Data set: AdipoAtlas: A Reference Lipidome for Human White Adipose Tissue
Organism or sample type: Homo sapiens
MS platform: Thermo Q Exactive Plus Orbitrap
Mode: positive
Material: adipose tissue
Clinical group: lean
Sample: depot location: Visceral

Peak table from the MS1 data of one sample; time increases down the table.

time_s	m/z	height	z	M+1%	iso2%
1438	950.817	2.2e6	1	71	22
1439	102.092	1.6e6	-	-	-
1439	141.000	5.9e6	-	-	-
1439	159.011	3.1e6	-	-	-
1439	226.951	2.0e6	1	4	-
1439	929.756	1.5e6	1	67	23
1439	1093.305	1.1e6	-	-	-
1439	160.023	8.3e5	-	-	-
1440	1091.806	8.0e5	-	-	-
1440	118.065	1.7e6	-	-	-
1440	926.807	1.7e6	-	-	-
1441	159.011	3.2e6	-	-	-
1441	214.085	2.5e6	-	-	-
1442	102.092	2.1e6	-	-	-
1442	1092.306	1.1e6	2	111	-
1442	1093.805	1.0e6	2	73	-
1442	810.754	6.1e5	-	-	-
1443	214.084	1.9e6	-	-	-
1443	160.023	8.7e5	-	-	-
1443	853.725	4.9e6	1	57	19
1445	141.000	5.7e6	-	-	-
1445	102.092	2.1e6	-	-	-
1445	869.699	7.6e5	1	76	-
1446	100.087	1.8e6	-	-	-
1446	100.087	8.3e5	-	-	-
1447	100.076	5.3e6	-	-	-
1447	159.030	1.2e6	-	-	-
1448	549.487	6.2e5	1	44	-
1449	825.763	1.6e6	1	17	-
1451	100.088	2.7e6	-	-	-
1451	827.709	2.6e6	-	-	-
1451	102.092	2.1e6	-	-	-
1451	214.095	1.7e6	1	9	-
1451	100.199	1.7e6	-	-	-
1451	907.763	6.9e5	-	-	-
1451	100.198	6.5e5	-	-	-
1451	921.731	6.2e5	1	55	22
1452	905.756	4.0e6	1	67	-
1452	828.713	1.6e6	-	-	-
1452	523.472	1.0e6	1	26	-
1453	895.715	1.3e6	1	77	25
1454	214.085	9.3e5	-	-	-
1454	801.694	5.9e5	1	56	22
1455	102.092	2.8e6	-	-	-
1455	100.088	1.3e6	-	-	-
1455	926.817	3.6e6	-	-	-
1455	121.123	2.3e6	-	-	-
1456	141.000	5.8e6	-	-	-
1457	149.023	1.7e6	-	-	-
1457	214.084	1.7e6	-	-	-
1458	121.123	2.1e6	-	-	-
1461	100.076	5.4e6	-	-	-
1461	177.055	1.9e6	-	-	-
1461	226.951	1.8e6	-	-	-
1462	888.801	4.1e6	1	63	24
1462	102.092	2.0e6	-	-	-
1462	952.832	1.7e6	1	68	25
1462	864.792	1.6e6	-	-	-
1463	927.820	2.4e6	-	-	-
1463	144.982	1.4e6	-	-	-
1463	196.170	5.7e5	-	-	-
1464	214.084	2.0e6	-	-	-
1465	214.085	1.8e6	-	-	-
1465	141.000	5.4e6	-	-	-
1465	214.096	1.5e6	-	-	-
1465	158.964	5.8e5	-	-	-
1466	867.741	1.8e6	1	64	17
1466	928.823	8.0e5	1	25	-
1467	159.011	3.1e6	-	-	-
1468	931.772	9.3e5	1	60	-
1468	893.756	8.4e5	-	-	-
1468	914.817	6.3e5	1	70	24
1468	226.951	2.1e6	-	-	-
1469	841.725	1.5e6	1	53	18
1469	158.964	6.3e5	-	-	-
1470	149.023	1.9e6	-	-	-
1470	159.011	3.1e6	-	-	-
1470	810.754	1.5e6	1	53	17
1471	141.000	5.9e6	-	-	-
1471	226.951	2.1e6	-	-	-
1472	216.094	1.3e6	-	-	-
1472	102.092	2.8e6	-	-	-
1475	149.023	1.8e6	-	-	-
1475	100.423	8.3e5	-	-	-
1476	923.746	1.3e6	1	56	21
1476	114.092	1.2e6	-	-	-
1476	121.123	2.0e6	-	-	-
1476	214.095	1.8e6	1	12	-
1476	100.423	1.6e6	-	-	-
1477	159.011	3.1e6	-	-	-
1477	100.422	6.2e5	-	-	-
1478	100.646	5.7e5	-	-	-
1479	118.065	1.8e6	-	-	-
1480	100.312	3.9e6	3	19	-
1480	100.423	2.3e6	3	14	-
1480	100.311	1.6e6	3	15	-
1480	603.534	8.4e5	1	47	22
1480	100.535	7.2e5	3	14	-
1481	159.030	1.2e6	-	-	-
1482	159.011	3.1e6	-	-	-
1482	214.095	1.7e6	1	12	-
1482	102.092	1.4e6	-	-	-
1483	215.089	1.9e6	-	-	-
1484	928.832	4.4e6	1	64	22
1484	577.519	1.9e6	1	44	-
1484	102.092	1.8e6	-	-	-
1484	897.730	1.3e6	1	60	26
1484	949.743	7.0e5	1	63	26
1485	121.123	1.9e6	-	-	-
1485	874.785	1.3e6	1	56	-
1485	848.769	7.3e5	1	61	-
1486	853.795	2.7e6	-	-	-
1487	551.503	7.8e5	-	-	-
1488	189.097	6.9e5	-	-	-
1489	855.741	3.8e6	1	57	19
1489	214.084	2.1e6	-	-	-
1489	215.089	2.0e6	-	-	-
1490	141.000	5.5e6	-	-	-
1492	170.066	6.9e5	-	-	-
1492	102.092	3.2e6	-	-	-
1492	827.780	2.1e6	1	50	13
1492	121.123	2.1e6	-	-	-
1492	100.423	7.4e5	-	-	-
1492	830.729	6.8e5	-	-	-
1492	871.714	6.3e5	1	57	23
1493	1129.316	1.0e6	-	-	-
1493	149.023	1.8e6	-	-	-
1494	159.011	3.2e6	-	-	-
1494	829.725	1.0e6	-	-	-
1494	100.076	5.9e6	-	-	-
1495	149.023	1.8e6	-	-	-
1496	118.065	1.8e6	-	-	-
1496	1128.816	8.8e5	-	-	-
1496	1129.815	1.1e6	1	82	43
1497	149.023	2.0e6	-	-	-
1497	212.074	2.6e6	-	-	-
1498	1130.315	1.3e6	2	73	-
1498	917.836	6.9e5	-	-	-
1499	226.951	2.0e6	-	-	-
1499	214.085	2.0e6	-	-	-
1499	160.023	9.4e5	-	-	-
1499	1131.314	6.8e5	1	45	-
1500	177.055	2.2e6	-	-	-
1500	838.785	7.0e5	-	-	-
1500	159.011	3.3e6	-	-	-
1500	144.982	1.7e6	-	-	-
1500	223.096	1.1e6	-	-	-
1501	146.980	7.8e5	-	-	-
1502	118.065	1.8e6	-	-	-
1502	158.964	6.6e5	-	-	-
1502	149.023	2.0e6	-	-	-
1503	916.832	1.1e6	-	-	-
1504	891.820	2.9e6	-	-	-
1504	118.065	1.7e6	-	-	-
1504	102.092	2.4e6	-	-	-
1505	149.023	2.0e6	-	-	-
1506	890.817	4.7e6	-	-	-
1506	895.772	1.4e6	1	53	-
1506	114.092	1.1e6	-	-	-
1506	892.823	9.8e5	1	21	-
1506	869.757	8.1e5	1	65	-
1507	864.801	3.0e6	1	55	20
1507	121.123	2.3e6	-	-	-
1508	159.011	3.3e6	-	-	-
1508	226.951	2.3e6	-	-	-
1508	149.023	1.8e6	-	-	-
1508	141.000	5.4e6	-	-	-
1508	114.092	1.1e6	-	-	-
1510	141.000	5.7e6	-	-	-
1510	159.011	3.2e6	-	-	-
1510	149.023	1.9e6	-	-	-
1510	144.982	1.8e6	-	-	-
1511	114.092	1.1e6	-	-	-
1512	100.076	5.8e6	-	-	-
1513	170.066	7.3e5	-	-	-
1515	226.952	2.4e6	-	-	-
1516	141.000	5.5e6	-	-	-
1516	177.055	2.3e6	-	-	-
1517	102.092	2.5e6	-	-	-
1518	935.804	1.5e6	1	66	26
1518	223.096	1.2e6	-	-	-
1519	149.023	2.0e6	-	-	-
1520	141.000	5.7e6	-	-	-
1520	159.011	3.3e6	-	-	-
1520	226.951	2.3e6	1	6	-
1520	100.535	6.5e5	-	-	-
1521	145.017	7.6e5	-	-	-
1522	114.092	1.1e6	-	-	-
1523	118.065	1.8e6	-	-	-
1523	910.791	3.3e6	1	35	-
1523	100.536	1.4e6	-	-	-
1523	925.762	1.2e6	-	-	-
1524	102.092	1.8e6	-	-	-
1525	149.023	2.0e6	-	-	-
1525	141.000	5.5e6	-	-	-
1526	215.089	2.0e6	-	-	-
1526	100.647	8.6e5	-	-	-
1526	926.765	5.8e5	-	-	-
1527	214.095	1.6e6	-	-	-
1527	118.065	1.8e6	-	-	-
1528	909.788	5.4e6	-	-	-
1528	144.982	1.6e6	-	-	-
1528	100.536	1.6e6	-	-	-
1528	114.092	1.3e6	-	-	-
1528	100.535	6.1e5	-	-	-
1530	226.951	2.0e6	-	-	-
1531	880.823	4.3e6	1	21	-
1531	102.092	2.0e6	-	-	-
1531	215.089	1.7e6	-	-	-
1532	146.980	9.5e5	-	-	-
1532	885.779	6.0e5	-	-	-
1533	226.951	2.2e6	-	-	-
1533	214.099	6.8e5	-	-	-
1533	883.772	4.1e6	1	59	-
1535	102.092	2.1e6	-	-	-
1535	852.801	3.6e6	1	54	-
1535	121.123	2.2e6	-	-	-
1535	114.092	1.2e6	-	-	-
1535	899.746	6.7e5	1	53	-
1536	189.097	8.1e5	-	-	-
1537	100.076	5.6e6	-	-	-
1537	159.011	3.4e6	-	-	-
1537	102.092	1.9e6	-	-	-
1537	215.089	1.9e6	-	-	-
1537	223.096	1.1e6	-	-	-
1538	144.982	1.8e6	-	-	-
1538	125.986	7.0e5	-	-	-
1539	857.756	8.7e5	1	58	-
1539	854.808	6.6e5	-	-	-
1540	114.092	1.3e6	-	-	-
1540	146.980	8.6e5	-	-	-
1541	160.023	9.4e5	-	-	-
1542	118.065	1.8e6	-	-	-
1543	100.076	5.8e6	-	-	-
1543	226.951	2.5e6	-	-	-
1543	149.023	2.2e6	-	-	-
1543	223.096	1.2e6	-	-	-
1545	102.092	2.9e6	-	-	-
1545	218.084	8.9e5	-	-	-
1545	226.951	2.5e6	-	-	-
1545	214.084	2.1e6	-	-	-
1545	118.065	1.7e6	-	-	-
1546	121.123	2.1e6	-	-	-
1546	114.092	1.2e6	-	-	-
1547	159.011	3.1e6	-	-	-
1547	144.982	2.1e6	-	-	-
1547	214.095	1.9e6	-	-	-
1547	146.980	9.6e5	-	-	-
1547	214.098	7.0e5	1	11	12
1548	158.964	7.5e5	-	-	-
1549	160.023	8.6e5	-	-	-
1549	214.099	6.0e5	-	-	-
1550	159.011	3.2e6	-	-	-
1550	102.092	2.3e6	-	-	-
1551	114.092	1.2e6	-	-	-
1552	146.980	1.0e6	-	-	-
1552	226.951	2.6e6	-	-	-
1552	149.023	2.1e6	-	-	-
1553	159.011	3.2e6	-	-	-
1554	223.096	1.5e6	-	-	-
1555	149.023	2.0e6	-	-	-
1556	214.097	1.0e6	-	-	-
1557	226.952	2.6e6	-	-	-
1557	102.092	1.6e6	-	-	-
1557	214.085	2.0e6	-	-	-
1558	177.055	2.3e6	-	-	-
1558	214.085	2.0e6	-	-	-
1558	160.023	8.5e5	-	-	-
1558	118.065	1.7e6	-	-	-
1558	146.980	8.6e5	-	-	-
1560	1166.825	1.2e6	-	-	-
1560	114.092	1.2e6	-	-	-
1560	144.982	2.0e6	-	-	-
1560	1168.324	6.4e5	1	60	-
1561	146.980	9.8e5	-	-	-
1562	159.011	3.2e6	-	-	-
1562	226.951	2.6e6	-	-	-
1562	1167.325	1.0e6	-	-	-
1562	1165.826	6.1e5	-	-	-
1563	114.092	1.2e6	-	-	-
1563	118.065	1.8e6	-	-	-
1564	223.097	1.2e6	-	-	-
1564	160.023	8.8e5	-	-	-
1564	1166.326	1.0e6	-	-	-
1564	1167.825	9.9e5	-	-	-
1564	958.880	5.9e5	-	-	-
1565	121.123	2.0e6	-	-	-
1565	214.085	2.2e6	-	-	-
1565	160.023	9.0e5	-	-	-
1567	144.982	2.1e6	-	-	-
1567	215.089	2.0e6	-	-	-
1567	146.980	9.5e5	-	-	-
1567	145.017	7.0e5	-	-	-
1568	102.092	2.8e6	-	-	-
1569	159.011	3.2e6	-	-	-
1569	226.951	2.7e6	-	-	-
1569	118.065	1.8e6	-	-	-
1569	214.085	2.5e6	-	-	-
1569	214.098	6.3e5	-	-	-
1571	149.023	2.0e6	-	-	-
1571	146.980	1.0e6	-	-	-
1571	145.017	8.0e5	-	-	-
1572	932.864	2.2e6	1	63	-
1572	223.096	1.2e6	-	-	-
1573	149.023	2.1e6	-	-	-
1573	102.092	1.5e6	-	-	-
1574	100.076	5.4e6	-	-	-
1574	159.011	3.1e6	-	-	-
1574	118.065	1.8e6	-	-	-
1575	144.982	2.1e6	-	-	-
1575	223.096	1.3e6	-	-	-
1575	937.819	6.7e5	1	71	-
1575	226.951	2.5e6	-	-	-
1575	146.980	9.3e5	-	-	-
1576	102.092	2.0e6	-	-	-
1576	149.023	1.9e6	-	-	-
1577	141.000	5.8e6	-	-	-
1578	223.096	1.1e6	-	-	-
1578	170.066	7.4e5	-	-	-
1579	114.092	1.2e6	-	-	-
1579	102.092	2.5e6	-	-	-
1580	906.848	3.5e6	1	66	19
1580	118.065	1.7e6	-	-	-
1580	911.803	1.1e6	1	59	25
1581	114.092	1.2e6	-	-	-
1581	223.096	1.2e6	-	-	-
1582	214.084	2.3e6	-	-	-
1582	149.023	2.1e6	-	-	-
1582	118.065	1.8e6	-	-	-
1582	160.023	9.5e5	-	-	-
1583	144.982	1.9e6	-	-	-
1584	214.085	2.0e6	-	-	-
1584	159.030	1.3e6	-	-	-
1585	102.092	2.5e6	-	-	-
1585	215.089	1.6e6	-	-	-
1585	223.096	1.2e6	-	-	-
1587	177.055	2.3e6	-	-	-
1588	141.000	5.8e6	-	-	-
1588	144.982	2.3e6	-	-	-
1589	159.011	3.3e6	-	-	-
1589	114.092	1.3e6	-	-	-
1589	223.096	1.2e6	-	-	-
1589	880.833	6.3e5	1	61	-
1590	102.092	2.1e6	-	-	-
1590	214.084	2.0e6	-	-	-
1591	118.065	1.8e6	-	-	-
1592	226.951	2.5e6	-	-	-
1592	121.123	2.1e6	-	-	-
1592	144.982	2.2e6	-	-	-
1592	149.023	2.0e6	-	-	-
1593	158.964	7.4e5	-	-	-
1594	216.097	1.2e6	-	-	-
1595	159.030	1.3e6	-	-	-
1595	149.023	1.9e6	-	-	-
1596	102.092	2.0e6	-	-	-
1597	144.982	2.2e6	-	-	-
1597	149.023	2.0e6	-	-	-
1597	146.980	1.1e6	-	-	-
1599	214.085	1.9e6	-	-	-
1599	158.964	7.0e5	-	-	-
1600	149.023	2.0e6	-	-	-
1600	102.092	3.2e6	-	-	-
1600	214.084	2.3e6	-	-	-
1600	177.055	2.3e6	-	-	-
1601	144.982	2.3e6	-	-	-
1601	226.951	2.7e6	-	-	-
1602	100.076	5.8e6	-	-	-
1602	121.123	2.3e6	-	-	-
1602	114.092	1.2e6	-	-	-
1602	223.096	1.2e6	-	-	-
1602	200.074	7.4e5	-	-	-
1602	144.982	2.4e6	-	-	-
1605	144.982	2.2e6	-	-	-
1605	102.092	2.0e6	-	-	-
1605	214.096	1.8e6	-	-	-
1605	149.023	2.0e6	-	-	-
1607	141.000	5.7e6	-	-	-
1607	217.089	1.5e6	-	-	-
1607	223.096	1.2e6	-	-	-
1607	160.023	8.6e5	-	-	-
1607	149.023	2.0e6	-	-	-
1609	102.092	2.1e6	-	-	-
1609	144.982	2.5e6	-	-	-
1609	149.023	2.3e6	-	-	-
1609	215.089	1.7e6	-	-	-
1609	146.980	1.2e6	1	6	-
1610	158.154	5.9e5	-	-	-
1611	141.000	5.9e6	-	-	-
1611	177.055	2.4e6	-	-	-
1612	144.982	2.3e6	-	-	-
1612	158.964	6.7e5	-	-	-
1613	212.074	2.6e6	-	-	-
1613	118.065	1.7e6	-	-	-
1613	145.017	8.9e5	-	-	-
1614	102.092	2.1e6	-	-	-
1614	223.096	1.3e6	-	-	-
1614	114.092	1.2e6	-	-	-
1615	121.123	2.1e6	-	-	-
1618	102.092	1.5e6	-	-	-
1618	101.080	5.8e5	-	-	-
